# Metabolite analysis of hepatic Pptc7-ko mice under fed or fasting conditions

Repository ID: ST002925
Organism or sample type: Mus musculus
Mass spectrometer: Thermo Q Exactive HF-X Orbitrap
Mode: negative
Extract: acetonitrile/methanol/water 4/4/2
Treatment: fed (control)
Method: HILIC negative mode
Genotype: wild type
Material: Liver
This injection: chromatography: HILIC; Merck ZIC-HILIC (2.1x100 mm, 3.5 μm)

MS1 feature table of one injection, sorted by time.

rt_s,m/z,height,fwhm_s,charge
134,113.023,9.7e5,32,-
134,83.024,8.1e5,28,-
134,208.072,7.7e5,15,-
134,171.065,7.2e5,8,-
134,328.964,7.0e5,9,-
134,178.050,6.6e5,12,-
134,244.031,6.4e5,4,-
134,391.306,6.4e5,8,-
134,386.077,6.3e5,9,-
134,157.086,6.2e5,32,-
134,490.802,6.1e5,10,-
134,206.082,3.5e6,17,1
134,71.013,1.6e6,46,-
134,214.914,1.4e6,20,-
134,145.013,1.3e6,46,-
134,186.113,1.0e6,7,-
134,440.105,8.8e5,17,-
134,143.107,6.5e5,11,-
134,192.066,6.1e5,8,-
135,256.236,4.9e6,47,-
135,482.010,3.9e6,8,-
135,293.945,3.8e6,15,-
135,137.035,3.4e6,16,-
135,122.975,2.7e6,13,-
135,199.170,2.7e6,32,1
135,310.956,2.3e6,33,1
135,177.022,2.2e6,7,-
135,178.071,2.0e6,22,-
135,412.824,1.6e6,10,1
135,255.000,1.4e6,7,-
135,267.108,1.2e6,7,-
135,305.000,1.1e6,11,-
135,524.278,6.7e5,12,-
135,115.075,6.4e5,8,-
135,309.095,3.8e6,21,-
135,512.838,2.7e6,26,-
135,326.056,2.6e6,14,-
135,235.921,2.0e6,20,-
135,470.828,1.9e6,25,-
135,158.081,1.6e6,24,-
